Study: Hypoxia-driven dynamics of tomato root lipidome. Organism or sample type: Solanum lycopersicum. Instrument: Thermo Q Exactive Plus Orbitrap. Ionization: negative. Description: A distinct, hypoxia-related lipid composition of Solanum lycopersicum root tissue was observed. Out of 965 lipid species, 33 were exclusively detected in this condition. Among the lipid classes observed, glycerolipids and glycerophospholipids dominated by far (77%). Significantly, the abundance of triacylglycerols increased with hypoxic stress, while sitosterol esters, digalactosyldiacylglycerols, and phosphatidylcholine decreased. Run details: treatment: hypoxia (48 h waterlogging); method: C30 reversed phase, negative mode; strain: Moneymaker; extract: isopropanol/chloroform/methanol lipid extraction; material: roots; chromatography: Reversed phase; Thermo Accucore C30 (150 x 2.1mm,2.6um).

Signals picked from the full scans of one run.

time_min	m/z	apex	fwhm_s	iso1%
17.72	242.9055	7.7e4	8	-
17.72	200.8505	7.1e4	21	-
17.72	112.9975	6.1e4	14	-
17.72	456.8331	5.6e4	6	-
17.72	111.0074	5.1e4	27	-
17.75	130.9277	3.8e5	59	-
17.75	199.8504	3.0e5	26	-
17.75	213.9101	2.9e5	45	14
17.75	303.8984	2.2e5	45	24
17.75	136.8904	2.1e5	35	-
17.75	118.9351	2.1e5	48	-
17.75	201.8584	1.9e5	11	-
17.75	210.9159	1.7e5	42	-
17.75	101.9227	1.4e5	43	-
17.75	128.9273	1.3e5	55	-
17.75	417.8757	1.2e5	10	-
17.75	198.8637	1.0e5	10	-
17.75	274.8959	1.0e5	10	-
17.75	330.8569	1.0e5	58	-
17.75	332.8551	7.5e4	43	-
17.77	336.8557	2.1e5	35	-
17.77	334.8546	1.5e5	55	-
17.77	158.9674	1.4e5	24	-
17.77	159.0388	1.1e5	51	-
17.77	144.9586	8.5e4	64	-
17.77	116.9319	8.0e4	14	-
17.77	214.9087	6.8e4	47	-
17.77	146.9379	6.7e4	193	-
17.77	144.9782	6.5e4	39	-
17.77	872.5814	6.3e4	8	45
17.80	131.9144	2.7e5	64	-
17.80	338.8576	8.1e4	42	-
17.80	144.9278	6.7e4	37	-
17.82	160.9344	1.2e5	70	-
17.82	744.5553	8.8e4	11	49
17.85	239.0594	8.8e4	13	-
17.85	112.9896	8.3e4	19	-
17.85	144.9294	6.2e4	18	-
17.88	827.5896	1.2e5	10	46
17.88	112.9976	8.0e4	14	-
17.91	113.0236	2.4e5	21	-
17.93	193.9307	5.5e4	26	-
17.96	112.9802	1.9e5	51	-
17.96	257.9084	1.0e5	72	-
17.96	598.1910	9.5e4	15	27
17.96	299.9190	5.0e4	19	-
17.99	146.9222	2.7e5	67	-
18.01	991.6574	9.1e4	11	60
18.01	858.6230	6.0e4	13	46
18.04	113.0230	2.7e5	16	-
18.04	112.9881	2.0e5	47	-
18.04	756.5548	1.2e5	10	46
18.04	722.5548	5.8e4	8	50
18.07	145.0494	3.7e5	174	-
18.07	654.5679	7.0e4	11	-
18.09	112.9460	1.8e5	8	-
18.09	115.9606	7.2e4	15	-
18.12	861.6504	4.0e5	21	-
18.12	158.9688	1.1e5	13	-
18.12	828.5756	1.0e5	11	-
18.12	256.9062	9.4e4	16	-
18.12	112.9976	7.1e4	11	-
18.12	814.6418	5.0e4	19	-
18.15	259.9006	2.3e5	13	-
18.15	928.6345	1.6e5	15	38
18.15	248.9603	1.1e5	26	-
18.15	343.8523	8.8e4	80	-
18.15	132.8989	6.0e4	13	-
18.17	681.5118	1.2e5	10	43
18.17	749.4996	5.7e4	11	-
18.20	136.8904	3.5e5	15	-
18.20	974.6239	2.0e5	16	68
18.20	849.5883	1.8e5	10	54
18.20	135.8936	1.2e5	15	-
18.20	158.9093	9.0e4	37	-
18.20	104.1723	7.4e4	6	-
18.20	196.8782	5.8e4	14	-
18.20	104.2836	5.2e4	8	-
18.23	823.5733	5.6e4	10	48
18.23	543.4417	5.3e4	10	-
18.25	146.9222	3.1e5	16	-
18.25	862.6530	1.2e5	19	34
18.25	209.8493	7.0e4	29	-
18.28	103.6320	5.0e4	10	-
18.31	714.5073	3.7e5	11	40
18.39	112.9807	1.5e5	10	-
18.39	158.8920	6.8e4	24	-
18.42	115.8796	7.5e4	29	-
18.42	193.9306	6.5e4	90	-
18.42	870.6225	5.9e4	11	53
18.44	117.9177	4.1e5	35	-
18.44	112.9808	1.9e5	45	-
18.44	115.9153	9.7e4	53	-
18.44	160.9344	9.6e4	16	-
18.44	204.8819	6.4e4	18	-
18.44	200.8839	6.0e4	19	-
18.44	144.9799	5.4e4	23	-
18.47	145.9301	4.2e5	242	-
18.47	220.8770	3.4e5	305	-
18.47	958.6903	1.6e5	10	54
